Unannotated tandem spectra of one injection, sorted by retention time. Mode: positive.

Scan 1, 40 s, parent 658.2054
73.0474:3 90.9770:3 91.0573:17 158.2005:2 158.9657:4 167.0570:2 181.0736:2 223.0653:3 237.0789:100 238.0796:18 239.0789:4 285.0103:5 299.0665:15 300.0643:7 311.1013:2 355.0703:27 356.0774:10 357.0719:3 359.0346:3 373.0861:2 392.8004:2 430.0970:2

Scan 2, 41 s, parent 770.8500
86.0967:1 90.9765:84 158.9639:88 159.9684:2 184.0734:15 226.9310:5 226.9513:100 227.9578:4 294.9380:18 362.9258:11 373.2352:1 430.9196:2

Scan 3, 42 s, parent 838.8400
80.9482:2 86.0971:2 90.9765:50 146.9834:1 158.9639:52 159.9691:2 184.0746:1 216.9254:1 226.9196:4 226.9309:5 226.9513:100 227.9585:4 294.9383:10 362.9258:16 430.9141:8

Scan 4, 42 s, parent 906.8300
78.0181:5 80.9486:24 86.0968:7 86.9546:5 90.9774:72 158.9642:66 184.0733:45 216.9252:13 226.9309:12 226.9511:100 227.0053:6 227.9550:6 296.8682:9 303.2222:6 362.9285:16 430.9223:11 444.3197:6 565.1254:7 695.9738:6 798.1568:7

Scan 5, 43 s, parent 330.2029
57.9352:16 124.0869:63 148.0868:10 165.1133:49 166.0973:12 182.8887:15 199.8909:10 204.8729:8 207.1239:74 208.1274:10 217.9016:9 225.8808:9 226.8777:53 244.8883:70 265.8751:16 266.8724:100 267.8721:16 283.8855:12 284.8829:79 285.8828:12 289.8934:9 308.8989:10

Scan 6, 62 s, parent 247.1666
55.9351:3 57.0341:3 84.9604:4 90.9481:3 93.0110:3 99.8503:2 103.9857:2 124.0869:100 125.0918:4 146.9629:3 148.0881:3 155.9763:3 176.9737:3 183.9349:4 184.9716:5 201.9457:17 206.9302:4 206.9516:20 224.9270:28 224.9593:32 225.8887:4 225.9186:3

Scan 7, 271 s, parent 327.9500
53.9935:2 98.9841:100 158.9661:3 174.9945:13 210.1264:3 237.9120:14 263.9044:71 264.9079:13 265.9066:14 281.9189:19 286.9249:16

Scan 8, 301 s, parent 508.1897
64.8874:2 70.0873:2 75.8778:2 88.9298:2 103.9007:3 237.0790:100 238.0802:26 239.0794:10 294.9327:3 377.4551:3 453.6790:3

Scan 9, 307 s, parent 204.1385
80.8882:2 88.0220:2 88.9688:4 101.9558:2 113.9650:10 116.0537:3 123.0813:2 128.9507:13 131.9752:7 135.9714:3 139.9832:6 145.0661:2 146.9617:12 148.0885:2 149.0248:9 161.8400:2 162.9085:3 176.9722:14 189.1160:3 194.9843:4 204.1381:100

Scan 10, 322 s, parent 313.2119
57.0705:2 64.0165:2 73.0291:6 81.0703:2 85.1017:1 89.0605:2 91.0541:100 92.0573:9 95.0496:1 109.1019:2 133.0873:2 133.1027:1 149.0233:46 149.0615:2 150.0278:2 239.1518:2 260.8645:1 268.0986:4 279.2340:2 291.8428:1

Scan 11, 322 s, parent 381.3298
64.0166:1 69.0453:1 80.9489:1 85.1018:1 129.0479:17 131.0288:3 145.0428:20 146.0452:1 147.0235:1 162.9088:1 184.8917:1 279.7755:1 323.7232:1 336.8984:1 340.3655:1 347.2909:1 363.3187:7 364.3260:3 365.3033:2 366.3025:1 381.3292:100

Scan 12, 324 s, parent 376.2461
51.9747:5 87.9256:5 90.9775:23 170.9784:6 284.2373:9 289.9789:5 330.2392:37 335.1301:7 376.2452:100

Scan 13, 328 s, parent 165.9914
59.0610:4 69.0453:5 83.0611:12 84.9597:45 102.9572:11 102.9713:14 107.0497:4 107.0612:13 115.9651:9 116.9728:5 120.0819:11 124.0870:100 125.0732:7 125.0835:14 125.0909:7 125.9737:12 126.9726:3 142.9686:19 143.9975:3 148.0773:3 148.0887:11 149.0243:3

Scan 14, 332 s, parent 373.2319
90.9750:73 327.2260:100 328.2294:25 329.2385:3 373.2325:26

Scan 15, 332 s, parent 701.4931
90.9765:61 91.0570:1 184.0734:2 327.2261:96 328.2298:20 329.2330:2 373.2321:100 374.2355:25 375.2377:2

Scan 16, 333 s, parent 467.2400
89.0604:8 170.9973:7 174.9897:17 181.0542:7 185.0108:22 189.0054:48 191.0012:11 195.0706:7 199.0290:17 203.0212:28 205.0192:8 213.0419:12 217.0397:9 223.1019:6 227.0605:9 241.0760:6 337.1675:18 339.1831:100 340.1853:26 341.1777:29 357.1938:13 380.2089:12

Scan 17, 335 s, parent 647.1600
73.0476:14 91.0572:64 93.0551:18 169.0534:6 223.0661:6 225.0624:6 237.0828:17 238.0842:18 239.0807:35 240.0810:15 287.0115:22 288.0116:15 289.0067:7 300.0630:7 301.0590:27 302.0611:8 327.2297:6 356.0757:7 357.0674:34 358.0746:21 359.0723:24 647.1649:100

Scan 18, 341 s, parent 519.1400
73.0476:13 89.0604:3 91.0581:26 100.1130:2 149.0467:13 167.0576:50 168.0585:3 174.1303:10 225.0449:5 239.0981:13 281.0543:10 283.0329:4 299.0297:6 299.0605:100 300.0613:30 301.0610:7 313.2775:3 344.9818:14 345.9815:3 359.0331:4 415.0421:4 447.3540:4

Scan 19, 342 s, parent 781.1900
73.0469:31 91.0573:100 93.0541:24 167.0554:26 223.0672:13 225.0652:13 285.0084:15 286.0150:14 287.0062:24 299.0660:18 300.0609:18 301.0640:32 302.0591:16 355.0713:17 356.0695:21 357.0673:37 358.0683:24 359.0720:19 361.0262:25 362.0328:12 373.1054:12 781.1879:20

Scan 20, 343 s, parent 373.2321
57.9012:2 90.9766:100 91.0581:13 126.9570:3 155.0520:3 327.2263:86 328.2353:23 332.2607:3 373.2371:21

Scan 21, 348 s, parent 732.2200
73.0476:3 90.9772:3 91.0581:14 105.0886:3 167.0574:4 181.0746:3 237.0788:100 238.0801:20 285.0126:4 299.0657:11 300.0626:4 355.0753:16 359.0352:15 511.5360:3 527.9376:3

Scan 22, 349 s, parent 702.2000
73.0477:31 90.9774:25 91.0572:100 149.0463:8 158.9660:23 167.0555:39 223.0671:36 225.0460:31 226.9534:10 239.0966:8 285.0143:35 299.0607:60 300.0663:8 355.0699:69 357.0746:5 359.0282:38 360.0328:9 361.0319:5 371.1078:17 373.0869:6 373.2371:7 415.0460:6

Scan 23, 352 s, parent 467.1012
90.9766:100 119.8372:8 159.8928:7 250.1521:7 403.0918:8 421.2600:9

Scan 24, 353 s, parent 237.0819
62.9823:5 89.0604:6 90.9764:35 163.1340:4 223.0661:16 237.0793:100

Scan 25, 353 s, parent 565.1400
55.9864:2 89.0604:3 90.9766:100 158.9639:54 206.0423:2 226.9509:58 237.0795:25 273.0197:2 282.2814:3 287.8164:3 294.9406:5 311.2978:3 329.2419:33 330.2493:4 368.1386:3 410.3899:3 429.1714:3 467.7977:3

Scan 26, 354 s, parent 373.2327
90.9765:93 140.0646:2 158.9656:4 315.1458:2 327.2259:100 328.2301:22 373.2357:26

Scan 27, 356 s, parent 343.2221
64.0437:3 64.9789:3 89.0602:13 90.9774:24 107.9665:39 133.0870:6 146.9466:4 163.1442:4 299.1683:5 299.2000:21 301.1451:4 327.2047:4 343.2212:100

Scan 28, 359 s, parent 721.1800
73.0470:32 91.0573:99 93.0541:22 167.0577:16 237.0794:33 238.0830:23 239.0798:39 240.0807:15 285.0137:14 287.0110:20 300.0662:12 301.0589:23 357.0682:33 358.0661:27 359.0667:23 360.0341:13 361.0248:33 362.0262:25 363.0305:14 432.0968:13 433.0936:16 721.1841:100

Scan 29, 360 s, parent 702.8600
90.9765:86 91.0579:10 158.9639:86 226.9310:9 226.9549:100 266.8148:4 294.9415:8 299.0686:5 369.7077:5 511.1602:5 666.0583:5 684.8720:5 686.2067:5

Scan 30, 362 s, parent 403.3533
64.9780:3 90.9765:100 132.9881:3 158.9640:82 159.9690:3 226.9545:20 338.2379:2 403.3544:22

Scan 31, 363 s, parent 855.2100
73.0477:26 91.0572:100 93.0543:20 167.0553:18 223.0670:12 225.0455:11 285.0135:14 286.0143:12 287.0063:21 288.0118:9 299.0609:23 300.0665:17 301.0638:23 302.0648:12 355.0756:15 356.0708:20 357.0677:40 358.0696:25 359.0729:15 361.0258:22 362.0327:13 855.2206:13

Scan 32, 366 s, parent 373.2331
90.9765:100 149.8710:2 158.9660:3 229.9847:3 238.9117:3 275.2618:2 306.8955:3 327.2263:81 328.2310:20 373.2380:16

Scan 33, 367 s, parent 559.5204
90.9774:22 103.8680:3 158.9662:5 226.9537:6 244.2969:4 528.3306:4 559.5154:100

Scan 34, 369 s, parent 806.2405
73.0475:3 91.0571:14 92.0478:2 110.0132:2 167.0575:3 168.0272:2 181.0734:2 223.0666:2 237.0788:100 238.0809:15 299.0601:21 300.0646:3 301.0608:2 311.0994:2 347.2727:2 355.0755:12 356.0734:3 359.0314:5 429.0916:5 577.6451:2

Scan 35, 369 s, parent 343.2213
86.1168:5 89.0602:11 90.9774:27 107.9678:47 117.9666:5 124.1410:5 289.7628:6 299.1711:5 299.2018:21 343.2209:100

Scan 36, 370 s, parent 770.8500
90.9775:93 130.8234:5 131.9349:5 158.9638:77 164.1741:6 184.0735:35 198.9100:5 226.9513:100 294.9428:23 643.1907:6 757.5723:5

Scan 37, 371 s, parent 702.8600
90.9765:91 128.1386:4 158.9638:88 179.7821:3 194.2209:3 226.9513:100 227.9571:4 294.9417:5 362.9354:4 378.4585:3 384.1288:3 419.2804:3

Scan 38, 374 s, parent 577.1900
73.0292:6 90.9766:100 155.1286:6 158.9648:20 327.2254:71 373.2320:79 374.2404:23 379.3787:8 445.8375:7

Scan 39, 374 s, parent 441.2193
59.0612:15 73.0290:3 90.9765:100 158.9662:17 180.0850:3 327.2260:60 328.2015:3 328.2360:17 356.1443:3 373.2327:48 374.2365:9 411.8758:3 430.0233:4

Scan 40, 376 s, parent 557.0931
79.0818:5 80.9483:13 82.9453:7 90.9774:29 95.0113:5 103.9990:5 133.0637:6 138.1413:5 217.0826:10 226.9538:10 255.0586:7 308.8266:6 436.3122:6 485.3039:65 486.3131:17 557.0947:100

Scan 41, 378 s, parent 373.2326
65.0092:2 90.9765:100 126.1509:2 158.9650:7 238.9090:3 260.8925:2 327.2257:80 328.2298:17 330.2170:2

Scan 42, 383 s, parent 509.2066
56.9193:3 73.0291:7 87.8702:4 90.9765:99 92.8975:4 112.0020:4 254.2507:5 282.2805:6 327.2260:100 328.2359:20 373.2324:71 374.2428:26

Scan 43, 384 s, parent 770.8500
90.9766:93 91.0579:7 158.9661:78 184.0746:6 226.9513:100 294.9424:20 299.0630:5 329.6597:6 355.0797:6 412.1881:5 582.1272:5 654.7579:5

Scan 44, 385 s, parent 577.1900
62.0377:5 67.0893:5 73.0256:7 73.0293:6 90.9774:87 158.9652:10 176.8421:6 226.9535:7 272.9263:7 327.2262:88 328.2351:12 373.2327:100 374.2410:24 441.2296:8

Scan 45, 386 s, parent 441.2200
59.0611:3 73.0289:5 90.9765:100 115.9714:3 153.9214:4 158.9659:8 168.1296:3 327.2261:66 328.2342:14 373.2323:70 374.2410:8 401.2030:4

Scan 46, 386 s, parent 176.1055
50.0427:3 68.0503:4 82.0526:50 83.0611:4 88.0222:22 90.9773:18 91.9753:3 94.0532:16 95.0603:33 107.9668:36 108.0692:10 115.0770:4 119.0498:13 134.0713:56 135.0791:100 135.1273:4 136.0882:5 140.9003:4 176.1077:66

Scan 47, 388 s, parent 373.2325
53.9932:2 62.9827:2 90.9765:97 144.8921:2 150.9389:2 158.9651:4 327.2261:100 328.2296:27 373.2351:24

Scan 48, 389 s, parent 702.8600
59.0497:3 63.9263:2 90.9765:75 91.0583:9 158.9638:78 226.9511:100 237.0827:15 238.0816:4 239.0795:3 294.9416:13 354.0069:3 362.9285:7 422.4912:3 438.2957:3 508.7932:3

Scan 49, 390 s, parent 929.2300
73.0470:26 91.0572:100 93.0543:18 167.0556:19 285.0097:19 286.0132:11 287.0079:18 299.0662:17 300.0659:14 301.0582:24 355.0763:16 356.0708:21 357.0671:47 358.0687:24 359.0324:16 359.0724:13 360.0339:15 361.0253:26 362.0327:12 363.0309:11 372.1096:11 373.1040:11

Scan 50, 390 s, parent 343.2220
89.0601:10 90.9774:28 96.1155:6 107.9670:15 278.9512:5 299.1992:26 304.2001:5 343.2218:100

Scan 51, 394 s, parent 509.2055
54.0049:3 89.0598:5 90.9774:84 158.9658:8 226.2227:5 327.2261:100 328.2347:14 373.2321:83 374.2434:20 443.1606:6 498.3405:5

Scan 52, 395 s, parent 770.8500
60.0643:2 75.9628:2 90.9765:69 158.9638:67 184.0745:4 226.9304:6 226.9510:100 294.9431:13 317.1516:3 334.8530:3 362.9313:12 583.6975:3 668.1524:4

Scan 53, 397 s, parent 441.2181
59.0611:7 73.0289:4 75.9169:3 90.9766:94 98.1083:3 158.9657:8 271.1569:7 283.1694:4 327.2261:100 328.2354:24 373.2320:71 374.2416:17 400.9297:3 411.2224:3

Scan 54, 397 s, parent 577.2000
79.0559:5 90.9765:86 206.2469:6 226.9528:7 236.9141:6 266.8312:6 277.3454:7 294.7627:6 327.2262:93 328.2304:10 373.2314:100 374.2431:26

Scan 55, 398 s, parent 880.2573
90.9771:3 91.0581:14 141.9511:3 181.0728:4 237.0790:100 238.0840:15 286.7280:3 299.0655:17 355.0748:15 356.0737:5 359.0348:4 373.2378:5 462.8439:3

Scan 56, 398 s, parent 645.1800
55.9772:5 61.9294:5 90.9765:76 158.9652:9 209.8708:7 327.2259:90 328.2335:11 358.2940:7 373.2326:100 373.3791:7 374.2403:15 441.2257:8 492.3403:7

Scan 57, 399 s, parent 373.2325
89.9736:2 90.9765:100 129.0281:2 152.1624:2 158.9651:5 238.9084:2 327.2265:94 328.2295:19 329.2422:2 373.2363:19

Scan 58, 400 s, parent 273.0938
106.9011:1 109.0107:1 118.9728:1 130.9673:1 150.1026:7 152.9131:1 201.1662:1 233.0784:3 273.0938:100

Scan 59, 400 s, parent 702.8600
50.9159:2 70.9518:2 78.9141:2 90.9775:92 158.9640:85 159.9689:2 168.0247:3 226.9512:100 227.9584:4 294.9426:17 355.0792:3 362.9326:12

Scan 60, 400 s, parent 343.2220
50.9345:3 90.9773:17 107.9678:21 209.2465:4 299.2000:19 343.2222:100

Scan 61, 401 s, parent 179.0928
58.0657:2 80.0344:2 88.0225:2 95.0611:3 97.0774:2 98.9618:4 116.9719:100 119.0502:4 137.0728:3 137.0820:18 139.9879:56 148.9635:4 164.0411:2 169.8284:2 179.0955:8

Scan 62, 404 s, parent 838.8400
71.9648:3 73.0291:6 90.9765:60 135.9100:3 138.1265:4 158.9643:48 205.0372:4 208.8642:3 226.9512:100 294.9428:8 310.8050:3 362.9304:8 413.6981:4 554.7015:4

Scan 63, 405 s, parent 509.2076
89.0601:5 90.9765:100 92.9973:5 158.9652:7 226.9531:5 254.2524:5 298.9665:4 327.2267:87 328.2356:20 373.2319:78 374.2411:21

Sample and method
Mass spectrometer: Q Exactive
Preparation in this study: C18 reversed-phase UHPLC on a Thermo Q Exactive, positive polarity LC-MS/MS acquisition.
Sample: method: C18 RP-UHPLC, positive mode, Q Exactive; run type: pooled QC
Data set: ONR HumanStudy
